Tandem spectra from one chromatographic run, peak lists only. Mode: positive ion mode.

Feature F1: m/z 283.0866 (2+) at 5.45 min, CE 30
57.0707  0.01
81.0340  0.05
136.0618  1.00
137.0664  0.04
151.0615  0.06

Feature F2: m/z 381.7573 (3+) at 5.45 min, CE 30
81.0340  0.24
82.0957  0.02
84.0813  0.04
101.6923  0.02
112.0507  0.86
113.0538  0.03
116.0715  0.02
129.1026  0.03
135.2135  0.02
136.0618  1.00
137.0660  0.04
162.0762  0.02
192.0768  0.11
204.0857  0.03
216.0877  0.12
232.0807  0.04
284.1601  0.02
297.0654  0.02
348.9892  0.02
363.1399  0.48
364.1417  0.10
550.0543  0.02

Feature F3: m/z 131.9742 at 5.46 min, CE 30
69.0705  0.03
72.9377  0.04
84.0449  0.02
85.0482  0.03
86.0606  0.02
86.0969  1.00
87.1001  0.02
90.0554  0.01
90.9481  0.03
97.0098  0.02
113.9639  0.03
131.9743  0.03

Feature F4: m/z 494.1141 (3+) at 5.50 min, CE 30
112.0508  0.22
133.6053  0.01
136.0618  1.00
137.0462  0.01
137.0650  0.06
149.2006  0.01
152.0567  0.01
192.0757  0.01
198.7850  0.01
208.8120  0.01
216.0880  0.29
217.0922  0.02
332.0769  0.02

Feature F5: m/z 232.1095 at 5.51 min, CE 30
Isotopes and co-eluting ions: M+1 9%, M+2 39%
72.0450  0.01
99.0442  0.01
116.0710  0.02
173.0810  0.02
174.1278  0.03
176.0918  0.02
212.9511  0.02
232.1098  1.00

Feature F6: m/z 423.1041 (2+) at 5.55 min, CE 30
81.0340  0.30
112.0507  1.00
113.0543  0.02
136.0618  0.48
137.0657  0.01
161.0598  0.04
221.9606  0.01
239.9711  0.03
305.0522  0.02

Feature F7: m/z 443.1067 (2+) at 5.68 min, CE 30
69.0342  0.03
81.0340  0.26
92.6754  0.03
99.0444  0.03
127.0501  0.03
136.0617  0.74
137.0653  0.03
148.0065  0.01
152.0566  1.00
153.0594  0.04
161.0593  0.04

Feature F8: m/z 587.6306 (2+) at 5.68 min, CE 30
95.0244  0.01
112.0507  0.62
113.0543  0.01
136.0617  1.00
137.0653  0.02
152.0567  0.77
153.0596  0.04
161.0596  0.07
192.0771  0.11
193.0808  0.01
216.0876  0.14
232.0828  0.04
290.0542  0.01
332.0741  0.08
385.0799  0.01
929.7044  0.01
1163.6202  0.01

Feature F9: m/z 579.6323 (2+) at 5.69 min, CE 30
81.0340  0.17
112.0508  0.44
113.0540  0.02
136.0618  1.00
137.0660  0.04
161.0593  0.03
192.0766  0.06
216.0879  0.17
301.1410  0.04
305.0532  0.02
332.0756  0.07

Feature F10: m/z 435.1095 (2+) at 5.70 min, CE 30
69.0341  0.02
74.0606  0.02
81.0340  0.18
127.0504  0.03
129.1023  0.03
136.0617  1.00
137.0660  0.05
216.0880  0.10

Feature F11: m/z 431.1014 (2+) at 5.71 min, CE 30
69.0342  0.02
70.0658  0.04
77.9536  0.02
78.4509  0.02
81.0340  0.64
82.0374  0.02
84.0814  0.04
86.0967  0.03
87.5248  0.02
91.0580  0.02
112.0507  1.00
121.7858  0.02
129.1025  0.03
152.0565  0.74
161.0589  0.03
353.9292  0.03
374.9330  0.03
480.3982  0.03
572.7981  0.03

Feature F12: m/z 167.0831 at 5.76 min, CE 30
103.0545  0.02
107.0494  0.01
120.0809  1.00
121.0843  0.16
131.0492  0.04
149.0596  0.02

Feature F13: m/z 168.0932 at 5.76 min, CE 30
104.0577  0.02
108.0525  0.01
120.0809  0.24
121.0842  1.00
122.0875  0.08
132.0523  0.04
150.0631  0.02
168.0909  0.01

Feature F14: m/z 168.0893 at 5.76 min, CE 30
104.0577  0.02
108.0525  0.01
120.0809  0.22
121.0842  1.00
122.0875  0.07
132.0523  0.04
150.0630  0.02

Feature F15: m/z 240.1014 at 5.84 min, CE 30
89.0600  0.01
95.0857  0.01
240.1017  1.00

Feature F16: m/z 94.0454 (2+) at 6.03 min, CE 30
53.0394  0.16
59.5218  0.11
62.0244  0.03
67.0549  0.06
68.5270  0.07
71.0297  1.00
71.5302  0.12
72.0284  0.06
78.0376  0.06
80.0349  0.56
80.5357  0.08
81.0336  0.08
82.5376  0.24
83.0384  0.02
89.0402  0.03
91.0546  0.39
91.5428  0.04
92.0578  0.05
96.0528  0.03
100.0249  0.04
105.0451  0.09
118.0347  0.06

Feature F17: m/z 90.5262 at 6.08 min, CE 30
55.0550  0.01
56.0503  0.01
56.9656  0.19
57.0581  0.01
70.0657  0.05
72.0450  0.03
72.0814  1.00
73.0847  0.06
79.0183  0.02
87.0045  0.02
88.0237  0.03

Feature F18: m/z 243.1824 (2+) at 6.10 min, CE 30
57.0706  0.12
62.0607  0.09
67.0549  0.04
81.0703  0.06
85.0652  0.14
86.0968  0.02
102.0916  0.45
103.0949  0.02
123.1169  0.24
162.0760  0.03
164.6093  0.08
173.1228  0.13
193.1385  1.00
193.6400  0.23
202.1073  0.26
203.1108  0.03
215.1518  0.08
243.1828  0.21
302.1960  0.12
324.2166  0.06
345.2381  0.28
346.2415  0.05

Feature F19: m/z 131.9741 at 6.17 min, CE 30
69.0705  0.03
72.9377  0.03
84.0449  0.02
85.0482  0.03
86.0605  0.02
86.0968  1.00
87.1001  0.02
88.0045  0.02
90.0554  0.02
90.9481  0.02
97.0098  0.03
98.0074  0.01
113.9638  0.02
131.9743  0.02

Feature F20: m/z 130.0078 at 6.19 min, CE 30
56.0502  0.02
69.0705  0.02
83.0608  0.02
84.0448  1.00
84.0812  0.05
85.0481  0.02
87.0044  0.06
96.0096  0.02
97.0079  0.01

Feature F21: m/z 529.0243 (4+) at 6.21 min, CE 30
183.1492  0.96
187.0712  0.59
199.0708  0.40
208.1079  0.54
209.0922  0.71
211.1446  0.45
212.1033  0.44
217.0816  0.82
226.1179  1.00
240.0974  0.42
240.1343  0.42
243.1455  0.77
274.1029  0.38
308.1604  0.38
313.1872  0.73
325.1869  0.60
436.2570  0.53
442.2319  0.39
453.2804  0.92
543.2758  0.39
656.3574  0.53
785.4061  0.40

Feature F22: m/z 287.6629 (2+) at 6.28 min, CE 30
70.0657  0.03
78.5609  0.02
84.0813  0.34
86.0969  1.00
92.6727  0.03
129.1024  0.05
130.0863  0.05
131.0492  0.13
132.1020  0.32
147.1125  0.05
167.1180  0.03
173.0975  0.03
183.0289  0.88
184.0325  0.10
203.1053  0.03
208.0713  0.06
213.1233  0.11
279.1074  0.03
280.0901  0.03
355.1594  0.06
372.1862  0.05
443.2248  0.03

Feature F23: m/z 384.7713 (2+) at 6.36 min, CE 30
57.0704  0.07
70.0657  0.13
84.0810  0.09
85.0653  0.12
92.6756  0.12
123.1170  0.27
143.0940  0.08
184.1333  0.38
184.1691  0.08
193.1388  0.35
234.1777  0.37
234.6790  0.13
264.6669  0.12
284.6829  0.67
285.1841  0.12
314.7103  0.08
315.2144  0.07
334.7270  1.00
335.2308  0.53
384.7720  0.60
485.2986  0.07
564.5535  0.07

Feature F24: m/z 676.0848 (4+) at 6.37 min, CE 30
187.0724  0.14
203.1038  0.47
217.0840  0.10
230.1132  0.13
231.0986  0.38
240.1351  0.22
313.1857  0.12
424.2173  0.11
442.2302  0.13
464.7234  0.14
584.2754  0.10
598.2828  0.10
601.2960  0.13
699.3488  0.12
717.3475  0.14
782.9626  0.12
785.4085  0.15
814.3718  0.16
831.3863  1.00
832.3868  0.20
876.3990  0.14
974.6865  0.12

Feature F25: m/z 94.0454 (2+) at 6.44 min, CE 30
53.0394  0.15
59.5218  0.09
62.0245  0.04
67.0549  0.06
68.5270  0.10
71.0297  1.00
71.5302  0.14
72.0284  0.08
78.0374  0.07
80.0349  0.59
80.5356  0.08
81.0335  0.04
82.5375  0.19
83.0386  0.03
87.0427  0.04
91.0546  0.28
91.5428  0.06
92.0577  0.05
96.0530  0.04
100.0247  0.05
105.0450  0.09
118.0351  0.04

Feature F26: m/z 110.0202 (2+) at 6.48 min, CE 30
55.0550  0.03
66.4911  0.02
67.0548  0.02
68.0502  0.03
69.0705  0.09
72.9377  0.02
77.9991  0.03
82.0656  0.04
86.0068  0.04
87.0045  1.00
87.5061  0.05
88.0045  0.03
90.9481  0.02
94.0122  0.05
96.0097  0.33
96.5114  0.02
97.0098  0.05
98.5123  0.17
110.0202  0.02
113.9638  0.22
131.9742  0.23
154.9900  0.03

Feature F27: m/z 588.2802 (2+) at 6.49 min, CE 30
84.0814  0.19
86.0969  0.12
116.0707  1.00
117.0745  0.07
129.1022  0.04
130.0865  0.10
147.1127  0.14
157.0609  0.02
167.1187  0.02
185.0916  0.09
188.3184  0.02
203.1028  0.21
213.1238  0.11
254.1128  0.04
297.1202  0.03
365.1815  0.02
382.2086  0.04
410.2017  0.02
443.2249  0.03
758.3656  0.04
795.3585  0.03
1164.2546  0.03

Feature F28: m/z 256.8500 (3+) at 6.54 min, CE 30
57.0706  0.20
62.0608  0.11
81.0704  0.29
85.0653  0.23
89.0601  0.10
102.0916  0.83
123.1169  0.89
133.0857  0.10
143.0940  0.57
143.5958  0.09
145.0494  0.11
162.0760  0.12
164.6096  0.11
193.1385  1.00
193.6403  0.23
202.1073  0.65
223.4876  0.10
234.1773  0.20
243.1459  0.08
245.1493  0.16
302.1960  0.57
345.2379  0.27

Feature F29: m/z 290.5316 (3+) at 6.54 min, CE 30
70.0657  0.10
72.0814  0.79
74.0605  0.08
84.0811  0.11
86.0968  1.00
87.1003  0.03
129.1024  0.42
143.1179  0.46
167.1067  0.06
171.1128  0.07
183.1486  0.03
185.1644  0.13
199.1804  0.28
200.1833  0.03
213.1595  0.09
226.1551  0.28
237.1572  0.04
248.1598  0.15
257.1969  0.03
354.2499  0.07
473.3075  0.13
474.3107  0.03

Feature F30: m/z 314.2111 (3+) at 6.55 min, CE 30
70.0658  0.19
72.0813  0.80
84.0813  0.12
86.0968  1.00
87.1002  0.04
129.1022  0.42
143.1178  0.50
171.1130  0.05
185.1649  0.15
199.1804  0.38
213.1593  0.13
226.1549  0.23
234.1773  0.05
255.1334  0.39
272.6760  0.11
301.1849  0.03
314.2072  0.23
319.1966  0.15
354.2506  0.09
544.3459  0.17
545.3492  0.05
670.9800  0.03

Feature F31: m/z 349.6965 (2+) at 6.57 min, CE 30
70.0657  1.00
72.0814  0.12
86.0969  0.06
92.6724  0.03
126.0552  0.04
129.1026  0.03
137.2057  0.03
151.2855  0.03
168.0474  0.03
181.1152  0.23
195.1130  0.11
210.0215  0.03
213.1232  0.13
213.3423  0.03
243.7750  0.02
292.1656  0.12
361.2238  0.05
389.2189  0.19
473.6012  0.03
525.6579  0.03
559.1776  0.03
600.3605  0.03

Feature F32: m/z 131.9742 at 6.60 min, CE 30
69.0705  0.03
72.9377  0.02
84.0448  0.02
85.0482  0.03
86.0605  0.01
86.0968  1.00
87.1001  0.02
88.0046  0.02
89.0023  0.01
90.0553  0.01
90.9482  0.01
97.0098  0.04
98.0076  0.02
113.9639  0.01
131.9742  0.01

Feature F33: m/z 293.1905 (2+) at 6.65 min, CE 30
57.0707  0.16
81.0706  0.08
85.0652  0.26
123.1169  0.22
140.1435  0.05
143.0939  0.49
145.0495  0.17
147.0445  0.05
162.0759  0.08
165.1070  0.13
184.1334  0.05
193.1385  0.32
202.1074  1.00
223.1310  0.06
223.6318  0.05
243.1460  0.65
243.6483  0.16
245.1499  0.05
275.2014  0.17
293.1884  0.07
302.1954  0.16
445.2544  0.16

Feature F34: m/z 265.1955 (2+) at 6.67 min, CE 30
62.0608  0.15
81.0705  0.10
85.0654  0.04
86.0967  0.03
92.6748  0.04
95.0858  0.05
102.0916  1.00
106.0865  0.11
123.1169  0.64
144.1024  0.08
146.1173  0.59
202.1076  0.03
205.0854  0.04
214.1437  0.11
214.6460  0.05
215.1497  0.05
265.1963  0.42
302.1969  0.28
346.2216  0.57
347.2249  0.05
424.3056  0.04
468.3341  0.04

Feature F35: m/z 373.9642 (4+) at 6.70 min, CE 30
114.0554  0.22
129.1022  1.00
130.0865  0.06
130.1061  0.04
132.0662  0.21
136.0762  0.06
144.0655  0.04
147.1128  0.13
161.0926  0.13
201.1240  0.04
230.1495  0.06
242.1852  0.04
245.1499  0.06
250.1205  0.05
288.0969  0.04
454.9304  0.04
511.8213  0.08
552.3168  0.05
665.3871  0.05
767.7139  0.04
949.1845  0.04
1282.6301  0.04

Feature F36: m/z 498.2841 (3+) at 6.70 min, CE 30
114.0551  0.16
129.1023  0.83
130.0650  0.33
130.0858  0.05
136.0759  0.04
147.1125  0.06
188.0704  0.23
201.1236  0.07
205.0973  0.06
277.9662  0.15
294.9933  1.00
310.1767  0.04
358.1197  0.04
412.1068  0.04
424.2170  0.05
544.4159  0.04
568.3647  0.05
681.8904  0.05
894.5367  0.13
1164.7878  0.05
1364.3252  0.04
1457.3350  0.04

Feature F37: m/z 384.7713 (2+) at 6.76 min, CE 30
62.0608  0.07
81.0704  0.05
84.0813  0.03
102.0916  1.00
103.0949  0.05
123.1170  0.17
124.1202  0.01
128.1071  0.05
184.1696  0.03
193.1386  0.02
202.1074  0.10
234.1774  0.05
234.6790  0.02
284.1854  0.06
285.1891  0.01
302.1957  0.03
384.7719  0.09
402.2123  0.03
467.3484  0.01
585.3743  0.18
586.3763  0.06

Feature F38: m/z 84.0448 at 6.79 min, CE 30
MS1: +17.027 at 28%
55.0550  0.01
56.0502  0.23
57.0342  0.01
67.0549  0.01
84.0448  1.00

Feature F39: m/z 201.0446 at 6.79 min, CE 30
118.0652  0.02
154.0417  1.00
155.0450  0.14
156.0387  0.36

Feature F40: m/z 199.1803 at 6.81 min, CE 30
118.0654  0.01
128.9508  0.02
141.0105  0.01
154.0416  1.00

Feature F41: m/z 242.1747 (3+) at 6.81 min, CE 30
58.0659  0.18
62.0608  0.05
81.0704  0.13
102.0916  0.33
123.1169  0.36
140.1434  0.12
142.5963  0.04
154.0417  0.68
155.0452  0.32
156.0387  1.00
164.6094  0.05
171.1252  0.30
171.6268  0.05
193.1384  0.08
200.0472  0.32
201.0507  0.20
202.0440  0.55
202.1069  0.13
258.1697  0.13
301.2122  0.04
302.1948  0.12
345.2381  0.04

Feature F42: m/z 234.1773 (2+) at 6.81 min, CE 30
62.0607  0.13
81.0700  0.03
84.0811  0.03
88.0220  0.07
92.6734  0.03
102.0915  0.35
104.1075  0.07
105.0702  0.02
118.0864  0.03
123.1171  0.16
131.9739  0.03
145.0496  0.02
193.0495  0.08
193.1385  1.00
193.6401  0.23
193.9298  0.04
202.1071  0.44
203.1106  0.04
204.0442  0.02
211.9405  0.09
216.1385  0.06
324.2172  0.12

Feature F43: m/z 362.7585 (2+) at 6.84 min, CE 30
58.0659  0.22
62.0608  0.09
70.0658  0.07
72.0816  0.03
81.0705  0.10
84.0813  0.08
102.0916  1.00
103.0950  0.05
123.1170  0.31
128.1075  0.02
140.1435  0.13
193.1385  0.08
202.1073  0.39
212.1648  0.04
212.6662  0.02
260.0860  0.05
284.1860  0.05
319.1587  0.13
341.2450  0.09
362.7587  0.15
541.3492  0.20
542.3533  0.06

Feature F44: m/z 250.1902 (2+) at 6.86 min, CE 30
62.0607  0.21
72.0449  0.09
76.0762  0.14
81.0705  0.16
93.0864  0.12
102.0916  1.00
116.1072  0.75
123.1169  0.66
124.1201  0.09
143.1306  0.09
158.0807  0.09
191.0702  0.05
226.9533  0.09
231.0976  0.46
232.0807  0.16
232.1008  0.16
250.1917  0.45
302.1960  0.28
316.2117  0.53
317.2149  0.09
424.3048  0.08
438.3214  0.14

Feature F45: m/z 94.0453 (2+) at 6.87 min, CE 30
53.0394  0.11
59.5218  0.10
62.0244  0.03
67.0548  0.05
68.5270  0.10
71.0297  1.00
71.5301  0.13
72.0285  0.05
78.0374  0.04
80.0349  0.46
80.5354  0.08
81.0335  0.04
82.5375  0.20
83.0381  0.03
89.0400  0.03
91.0546  0.26
91.5428  0.05
92.0580  0.04
96.0526  0.02
100.0245  0.04
105.0450  0.09
118.0352  0.04

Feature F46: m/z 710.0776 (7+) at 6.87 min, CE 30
344.1262  0.59
355.1609  0.50
424.2198  0.44
442.2299  0.41
514.2631  0.45
543.2762  0.41
544.2075  0.79
585.2479  1.00
656.3645  0.69
705.3608  0.41
716.2874  0.61
769.3829  0.38
773.8972  0.39
774.1500  0.44
785.4000  0.46
787.3188  0.63
821.9089  0.40
822.3927  0.56
830.9083  0.44
831.4056  0.86
901.4619  0.48
916.3727  0.42

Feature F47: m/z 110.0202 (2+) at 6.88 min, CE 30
55.0550  0.03
66.4911  0.01
67.0548  0.01
68.0501  0.02
69.0705  0.07
72.9377  0.02
77.9991  0.03
82.0655  0.04
86.0068  0.04
86.5058  0.02
87.0044  1.00
87.5061  0.05
88.0045  0.02
90.9480  0.02
94.0121  0.04
96.0096  0.38
96.5112  0.01
97.0099  0.05
98.5123  0.16
113.9639  0.22
131.9742  0.22
154.9903  0.03

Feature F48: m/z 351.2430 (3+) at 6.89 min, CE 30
74.0969  0.48
81.0706  0.10
84.0817  0.27
86.0972  0.11
102.0916  1.00
120.0812  0.13
123.1169  0.66
143.0945  0.14
184.1336  0.23
184.1699  0.24
193.1383  0.96
193.6402  0.10
202.1078  0.87
234.1778  0.13
284.1854  0.12
284.6842  0.27
302.1976  0.41
317.8800  0.10
318.2151  0.25
334.7289  0.26
335.2292  0.10
585.3732  0.11

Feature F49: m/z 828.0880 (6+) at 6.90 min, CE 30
344.1281  0.48
355.1611  0.59
442.2314  0.51
543.2762  0.43
544.2054  0.55
585.2552  0.42
619.3049  0.42
656.3636  0.48
769.3921  0.44
769.8867  0.41
787.3336  0.44
830.9061  1.00
831.4001  0.96
831.9063  0.44
901.4661  0.41
907.4709  0.47
916.3702  0.64
950.4871  0.42
1005.4467  0.67
1042.5107  0.56
1239.1458  0.51
1351.6862  0.45

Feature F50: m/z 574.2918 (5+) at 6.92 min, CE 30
197.1286  0.12
201.0867  0.18
209.0917  0.16
213.0867  0.38
215.1389  0.35
226.1185  0.52
240.1344  0.24
241.0818  0.17
243.1332  0.11
244.1290  0.24
258.1079  0.11
259.0914  0.15
344.1270  0.19
355.1620  0.12
360.1385  0.11
585.2515  1.00
586.2548  0.30
587.2515  0.16
716.2900  0.28
787.3314  0.11
863.4536  0.11
976.5338  0.11

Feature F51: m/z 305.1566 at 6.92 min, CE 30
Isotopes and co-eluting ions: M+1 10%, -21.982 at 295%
78.0806  0.01
84.0818  0.01
214.0690  0.01
253.8799  0.02
305.1567  1.00

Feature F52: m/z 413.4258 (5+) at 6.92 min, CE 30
147.1126  0.33
189.0875  0.25
199.0705  0.19
209.0922  0.66
213.0871  1.00
217.0824  0.36
226.1186  0.71
230.1497  0.26
260.1967  0.21
312.1541  0.19
445.3137  0.27
456.2075  0.58
532.8281  0.31
573.4125  0.24
582.3596  0.21
690.4029  0.24
835.5003  0.78
932.5164  0.20
1010.1476  0.21
1133.7511  0.19
1394.2460  0.19
1720.7228  0.22

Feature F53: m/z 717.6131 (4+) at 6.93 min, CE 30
213.0870  0.67
226.1183  1.00
230.1136  0.20
240.1340  0.27
241.0812  0.16
244.1289  0.48
258.1082  0.28
259.0916  0.19
276.1195  0.15
344.1270  0.30
415.1642  0.16
544.2051  0.38
585.2532  0.38
658.2866  0.14
787.3273  0.32
788.3356  0.13
863.4537  0.16
864.4499  0.15
916.3726  0.23
917.3774  0.15
976.5348  0.19
977.5368  0.14

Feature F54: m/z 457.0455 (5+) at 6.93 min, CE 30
173.0918  0.27
184.1078  0.29
185.0922  0.39
201.0867  0.43
209.0921  0.70
213.0869  0.94
215.1393  0.39
226.1183  1.00
240.1337  0.57
242.1865  0.27
244.1291  0.39
275.2077  0.33
344.1266  0.40
561.3541  0.26
585.2514  0.50
603.4207  0.36
682.9191  0.25
731.5091  0.30
846.5439  0.27
847.5090  0.35
993.6061  0.51
994.6137  0.25

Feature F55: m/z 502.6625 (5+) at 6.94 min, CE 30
173.0917  0.24
185.0916  0.27
197.1286  0.26
201.0867  0.26
209.0915  0.33
213.0866  0.65
215.1386  0.49
226.1185  0.72
240.1341  0.50
244.1285  0.36
249.1079  0.34
344.1285  0.25
377.2032  0.47
481.3029  0.24
505.3019  0.25
585.2512  1.00
586.2541  0.29
612.3568  0.22
676.3986  0.26
676.9043  0.24
740.9252  0.23
797.4681  0.23

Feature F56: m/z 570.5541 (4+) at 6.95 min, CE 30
201.0871  0.17
213.0867  0.44
215.1396  0.28
226.1186  0.47
240.1338  0.37
244.1294  0.22
275.2085  0.24
344.1266  0.22
388.2907  0.15
415.1661  0.17
544.2071  0.17
561.3528  0.20
585.2518  1.00
586.2562  0.30
603.4217  0.20
682.4206  0.17
716.2891  0.21
731.5128  0.21
782.4603  0.15
847.5018  0.17
993.6136  0.33
1121.7042  0.16

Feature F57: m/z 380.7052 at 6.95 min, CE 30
160.1206  0.12
180.1120  0.17
197.3897  0.14
198.0777  0.13
213.0870  0.26
226.1183  0.18
276.0101  0.14
297.0682  0.16
333.2242  0.17
337.8851  0.20
363.1391  1.00

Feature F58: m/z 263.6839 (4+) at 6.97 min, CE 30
81.0703  0.31
84.0814  0.07
85.0652  0.12
95.0858  0.07
102.0916  1.00
103.0949  0.06
123.1169  0.88
143.0939  0.14
144.1016  0.07
145.0491  0.11
162.0757  0.04
164.6094  0.11
193.1385  0.86
193.6398  0.24
202.1074  0.58
223.4868  0.04
234.1770  0.07
245.1498  0.04
284.1856  0.12
302.1959  0.44
324.2177  0.07
345.2383  0.15

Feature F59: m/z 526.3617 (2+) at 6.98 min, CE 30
84.0812  0.07
102.0916  1.00
103.0950  0.04
123.1170  0.14
128.1072  0.05
129.1023  0.03
184.1693  0.04
202.1075  0.11
284.1853  0.05
302.1957  0.04
334.7277  0.07
335.2302  0.02
341.3047  0.02
375.7646  0.09
376.2676  0.02
385.2713  0.08
485.2835  0.06
526.3609  0.05
567.3618  0.04
585.3748  0.05
868.5515  0.11
869.5524  0.06

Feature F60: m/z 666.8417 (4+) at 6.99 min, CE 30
187.0712  0.25
187.1073  0.13
189.0872  0.23
199.0714  0.14
215.1028  0.18
217.0818  0.21
227.0661  0.82
245.0768  0.27
247.1289  0.13
258.1081  0.24
286.1033  0.20
288.1188  0.29
316.1137  1.00
317.1179  0.16
387.1504  0.32
773.9394  0.13
908.9993  0.13
909.5019  0.17
938.5180  0.13
982.0320  0.14
982.5306  0.18
1090.5701  0.16

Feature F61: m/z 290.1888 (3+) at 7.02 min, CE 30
62.0607  0.08
81.0703  0.22
84.0814  0.07
102.0916  0.56
114.5654  0.10
123.1169  0.76
124.1203  0.09
143.0940  1.00
143.5957  0.10
145.0496  0.09
164.6096  0.09
193.1384  0.42
193.6404  0.15
202.1073  0.66
223.4872  0.18
223.8218  0.08
227.1390  0.11
234.1763  0.10
243.1466  0.07
245.1492  0.14
302.1960  0.42
345.2384  0.13

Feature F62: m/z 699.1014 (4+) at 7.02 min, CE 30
199.0721  0.11
215.1029  0.12
217.0815  0.14
227.0661  0.78
245.0770  0.20
258.1082  0.30
259.0922  0.28
286.1029  0.17
288.1182  0.29
316.1140  1.00
387.1505  0.31
860.4707  0.13
930.0199  0.07
959.5289  0.12
960.0171  0.14
1003.0356  0.11
1003.5380  0.07
1046.5564  0.17
1047.0518  0.15
1154.5868  0.16
1155.0927  0.14
1155.5972  0.07

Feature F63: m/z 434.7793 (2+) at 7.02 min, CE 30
62.0608  0.10
70.0658  0.04
81.0702  0.12
84.0814  0.06
86.0968  0.03
102.0916  1.00
103.0951  0.04
123.1169  0.46
124.1200  0.03
193.1384  0.05
202.1075  0.27
234.1771  0.27
234.6791  0.07
284.1852  0.16
285.1833  0.08
334.7271  0.56
335.2285  0.20
434.7800  0.07
485.2864  0.23
486.2895  0.09
628.4138  0.04
685.3898  0.07

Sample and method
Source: Mus musculus
Mass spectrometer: Thermo Q Exactive Orbitrap
Study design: Mice underwent unilateral renal ischemia-reperfusion (UIR) or sham surgery, then received FG4592 or vehicle daily for 18 days. Kidney metabolomes at day 21 were compared to study the AKI to CKD transition and the effect of FG4592.
This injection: time: day 21 after surgery; method: positive mode; material: kidney; treatment: unilateral ischemia-reperfusion (UIR); strain: C57BL/6
Title: The metabolomic resetting effect of FG4592 in AKI to CKD transition-day 21
